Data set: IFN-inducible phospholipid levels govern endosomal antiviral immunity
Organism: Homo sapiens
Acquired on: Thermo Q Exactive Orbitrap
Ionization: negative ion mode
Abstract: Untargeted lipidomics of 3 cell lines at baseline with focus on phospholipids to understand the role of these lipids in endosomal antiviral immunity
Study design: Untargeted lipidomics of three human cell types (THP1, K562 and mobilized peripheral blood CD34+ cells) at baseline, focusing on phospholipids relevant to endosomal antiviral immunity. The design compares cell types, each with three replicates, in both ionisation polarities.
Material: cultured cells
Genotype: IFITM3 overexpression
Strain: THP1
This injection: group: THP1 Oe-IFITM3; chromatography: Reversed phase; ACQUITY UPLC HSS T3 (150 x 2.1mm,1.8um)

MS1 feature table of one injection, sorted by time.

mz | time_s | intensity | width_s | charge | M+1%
211.920 | 399 | 5.2e3 | 139 | - | -
432.196 | 399 | 4.8e3 | 8 | - | -
236.871 | 399 | 4.7e3 | 36 | - | -
238.949 | 399 | 4.6e3 | 21 | - | -
160.072 | 399 | 4.4e3 | 24 | - | -
161.894 | 399 | 4.3e3 | 5 | - | -
407.189 | 400 | 7.4e4 | 10 | 1 | 21
183.012 | 400 | 2.5e4 | 13 | - | -
150.067 | 400 | 1.7e4 | 3 | - | -
701.392 | 400 | 1.6e4 | 7 | 1 | 42
489.193 | 400 | 1.5e4 | 10 | - | -
421.241 | 400 | 1.4e4 | 8 | - | -
479.120 | 400 | 1.3e4 | 11 | - | -
503.208 | 400 | 1.2e4 | 10 | 1 | 51
190.859 | 400 | 1.2e4 | 7 | - | -
387.324 | 400 | 7.7e3 | 7 | - | -
423.184 | 400 | 7.3e3 | 15 | - | -
217.879 | 400 | 7.1e3 | 9 | - | -
258.902 | 400 | 6.9e3 | 15 | - | -
196.902 | 400 | 6.3e3 | 12 | - | -
483.175 | 400 | 6.2e3 | 10 | - | -
440.153 | 400 | 6.1e3 | 13 | - | -
323.261 | 400 | 5.8e3 | 7 | - | -
237.187 | 400 | 5.7e3 | 29 | - | -
150.889 | 400 | 5.4e3 | 8 | - | -
300.264 | 400 | 5.1e3 | 10 | - | -
479.163 | 400 | 5.1e3 | 9 | - | -
687.376 | 400 | 5.1e3 | 7 | - | -
445.216 | 400 | 5.1e3 | 7 | - | -
673.360 | 400 | 5.0e3 | 14 | - | -
1057.657 | 400 | 5.0e3 | 6 | - | -
598.166 | 400 | 4.8e3 | 9 | - | -
579.194 | 400 | 4.7e3 | 4 | - | -
167.107 | 400 | 4.4e3 | 4 | - | -
416.024 | 400 | 4.3e3 | 10 | - | -
439.127 | 401 | 1.7e4 | 10 | - | -
679.410 | 401 | 1.2e4 | 7 | 1 | 46
240.872 | 401 | 9.9e3 | 25 | - | -
437.179 | 401 | 9.6e3 | 8 | - | -
509.155 | 401 | 7.8e3 | 14 | - | -
597.351 | 401 | 7.6e3 | 4 | - | -
737.463 | 401 | 6.5e3 | 5 | - | -
557.335 | 401 | 6.4e3 | 6 | - | -
451.216 | 401 | 6.3e3 | 8 | - | -
317.892 | 401 | 6.1e3 | 20 | - | -
597.169 | 401 | 6.1e3 | 11 | - | -
373.309 | 401 | 5.8e3 | 4 | - | -
516.162 | 401 | 5.6e3 | 8 | 1 | 53
557.180 | 401 | 5.3e3 | 14 | - | -
475.201 | 401 | 5.0e3 | 19 | - | -
311.189 | 401 | 4.9e3 | 11 | - | -
464.172 | 401 | 4.6e3 | 7 | - | -
164.895 | 401 | 4.3e3 | 18 | - | -
397.161 | 401 | 2.5e4 | 12 | 1 | 19
506.183 | 401 | 8.3e3 | 8 | - | -
263.203 | 401 | 7.4e3 | 4 | - | -
182.950 | 401 | 6.4e3 | 74 | - | -
244.898 | 401 | 5.7e3 | 11 | - | -
583.152 | 401 | 4.5e3 | 6 | - | -
565.179 | 401 | 4.3e3 | 9 | - | -
339.184 | 402 | 2.5e4 | 9 | - | -
461.155 | 402 | 6.4e3 | 17 | - | -
502.147 | 402 | 6.2e3 | 10 | - | -
201.859 | 402 | 5.5e3 | 41 | - | -
339.241 | 402 | 4.9e3 | 5 | - | -
379.271 | 402 | 4.3e3 | 15 | - | -
192.856 | 403 | 7.8e3 | 7 | - | -
172.098 | 403 | 4.8e3 | 10 | - | -
242.874 | 403 | 4.7e3 | 11 | - | -
212.850 | 403 | 5.4e3 | 20 | - | -
239.872 | 403 | 4.5e3 | 18 | - | -
199.851 | 403 | 4.5e3 | 11 | - | -
150.067 | 404 | 1.8e4 | 7 | - | -
238.871 | 404 | 9.5e3 | 19 | - | -
367.233 | 404 | 8.4e3 | 21 | - | -
969.604 | 404 | 7.4e3 | 5 | - | -
564.333 | 404 | 7.1e3 | 3 | - | -
578.349 | 404 | 6.3e3 | 5 | - | -
426.175 | 404 | 5.8e3 | 4 | - | -
342.130 | 404 | 5.2e3 | 43 | - | -
193.087 | 404 | 5.2e3 | 26 | - | -
205.110 | 404 | 5.2e3 | 42 | - | -
269.152 | 404 | 4.5e3 | 16 | - | -
387.028 | 404 | 4.4e3 | 10 | - | -
241.120 | 404 | 4.4e3 | 16 | - | -
450.265 | 405 | 1.7e4 | 4 | - | -
597.307 | 405 | 1.2e4 | 5 | - | -
209.119 | 405 | 5.3e3 | 69 | - | -
373.012 | 405 | 4.9e3 | 6 | - | -
192.114 | 405 | 4.7e3 | 12 | - | -
186.122 | 405 | 4.5e3 | 56 | - | -
275.203 | 405 | 1.8e4 | 4 | - | -
285.245 | 405 | 9.8e3 | 17 | - | -
983.620 | 405 | 8.1e3 | 5 | 1 | 50
585.367 | 405 | 5.5e3 | 3 | - | -
303.962 | 405 | 5.1e3 | 27 | - | -
349.276 | 405 | 4.6e3 | 3 | - | -
202.026 | 406 | 5.7e3 | 30 | - | -
352.980 | 406 | 5.4e3 | 5 | - | -
552.334 | 407 | 1.2e4 | 3 | - | -
443.304 | 407 | 6.8e3 | 9 | - | -
939.594 | 407 | 1.1e4 | 7 | 1 | 56
304.911 | 407 | 9.4e3 | 8 | - | -
437.109 | 407 | 6.5e3 | 54 | - | -
347.261 | 407 | 6.3e3 | 4 | - | -
635.211 | 407 | 4.5e3 | 4 | - | -
621.323 | 408 | 2.4e4 | 3 | - | -
557.312 | 408 | 1.8e4 | 4 | 1 | 29
925.579 | 408 | 1.0e4 | 5 | 1 | 46
669.379 | 408 | 9.8e3 | 2 | - | -
623.321 | 408 | 9.4e3 | 3 | - | -
306.908 | 408 | 7.8e3 | 11 | - | -
308.906 | 408 | 5.2e3 | 7 | - | -
191.984 | 408 | 4.8e3 | 11 | - | -
653.305 | 409 | 4.7e4 | 4 | 1 | 35
418.216 | 409 | 2.6e4 | 19 | - | -
449.329 | 409 | 6.1e3 | 8 | - | -
171.958 | 409 | 5.4e3 | 38 | - | -
192.959 | 409 | 5.2e3 | 39 | - | -
448.139 | 409 | 5.0e3 | 32 | - | -
453.954 | 410 | 4.3e3 | 9 | - | -
279.165 | 410 | 4.3e3 | 8 | - | -
255.220 | 410 | 6.5e3 | 47 | - | -
512.338 | 410 | 4.6e3 | 3 | - | -
509.291 | 411 | 7.6e4 | 4 | 1 | 26
214.190 | 411 | 1.9e4 | 65 | - | -
895.568 | 411 | 1.2e4 | 7 | 1 | 61
417.212 | 412 | 8.1e4 | 20 | - | -
150.067 | 412 | 1.7e4 | 10 | - | -
500.281 | 412 | 1.5e4 | 5 | 1 | 28
881.552 | 412 | 1.4e4 | 6 | 1 | 55
524.280 | 412 | 1.3e4 | 3 | - | -
269.152 | 412 | 5.4e3 | 13 | - | -
311.152 | 412 | 4.5e3 | 6 | - | -
1465.970 | 412 | 6.1e3 | 12 | - | -
597.307 | 412 | 5.1e3 | 2 | - | -
297.208 | 412 | 4.4e3 | 4 | - | -
851.541 | 413 | 1.7e4 | 8 | 1 | 55
583.331 | 413 | 1.3e4 | 3 | 1 | 35
325.276 | 413 | 4.9e3 | 15 | - | -
837.526 | 413 | 1.7e4 | 6 | 1 | 39
435.254 | 413 | 5.1e3 | 24 | - | -
366.995 | 413 | 4.4e3 | 16 | - | -
352.980 | 414 | 4.9e3 | 36 | - | -
228.169 | 414 | 4.5e3 | 19 | - | -
429.288 | 415 | 2.9e4 | 7 | 1 | 21
476.280 | 415 | 1.1e4 | 4 | - | -
217.110 | 416 | 5.2e3 | 12 | - | -
157.872 | 416 | 4.3e3 | 18 | - | -
450.265 | 416 | 5.8e3 | 3 | - | -
585.307 | 416 | 5.5e3 | 3 | - | -
221.082 | 416 | 4.4e3 | 25 | - | -
407.222 | 417 | 2.4e4 | 20 | 1 | 26
807.516 | 417 | 2.1e4 | 7 | 1 | 50
793.500 | 417 | 1.7e4 | 6 | 1 | 51
571.351 | 417 | 1.2e4 | 7 | 1 | 53
585.367 | 417 | 1.1e4 | 6 | 1 | 38
249.150 | 417 | 5.2e3 | 8 | - | -
323.261 | 418 | 1.1e4 | 4 | - | -
313.240 | 418 | 2.0e4 | 7 | 1 | 21
578.349 | 419 | 2.0e4 | 4 | 1 | 37
150.067 | 419 | 1.8e4 | 10 | - | -
564.333 | 419 | 1.7e4 | 4 | 1 | 40
391.022 | 419 | 6.0e3 | 22 | - | -
749.473 | 420 | 1.9e4 | 6 | 1 | 41
262.977 | 420 | 4.3e3 | 22 | - | -
469.286 | 420 | 8.6e4 | 4 | 1 | 25
763.489 | 420 | 1.9e4 | 7 | 1 | 62
408.254 | 420 | 8.2e3 | 4 | - | -
165.041 | 421 | 2.6e4 | 5 | - | -
317.891 | 421 | 5.2e3 | 15 | - | -
210.932 | 421 | 4.8e3 | 28 | - | -
242.185 | 421 | 4.8e3 | 9 | - | -
500.281 | 423 | 3.9e4 | 4 | 1 | 23
251.203 | 423 | 3.0e4 | 5 | 1 | 19
705.447 | 423 | 1.3e4 | 4 | 1 | 42
509.150 | 423 | 5.2e3 | 12 | - | -
513.312 | 423 | 5.0e4 | 3 | 1 | 26
719.462 | 423 | 2.0e4 | 5 | 1 | 39
537.330 | 423 | 5.5e3 | 8 | - | -
207.139 | 423 | 5.3e3 | 104 | - | -
526.296 | 424 | 1.2e4 | 4 | - | -
394.177 | 424 | 5.9e3 | 55 | - | -
557.339 | 424 | 2.8e4 | 4 | 1 | 30
311.152 | 424 | 5.9e3 | 12 | - | -
279.165 | 424 | 4.5e3 | 9 | - | -
1380.997 | 424 | 4.4e3 | 10 | - | -
311.224 | 424 | 4.3e3 | 20 | - | -
601.365 | 425 | 1.6e4 | 4 | - | -
645.392 | 425 | 1.1e4 | 4 | - | -
689.419 | 425 | 8.9e3 | 2 | - | -
310.240 | 426 | 4.6e3 | 20 | - | -
351.223 | 427 | 5.5e4 | 4 | 1 | 20
675.436 | 427 | 1.6e4 | 6 | 1 | 42
661.420 | 427 | 7.8e3 | 7 | - | -
293.214 | 427 | 4.6e3 | 8 | - | -
476.280 | 427 | 3.7e4 | 4 | 1 | 20
363.223 | 427 | 1.7e4 | 5 | 1 | 30
421.299 | 427 | 5.1e3 | 11 | - | -
153.055 | 427 | 4.4e3 | 10 | - | -
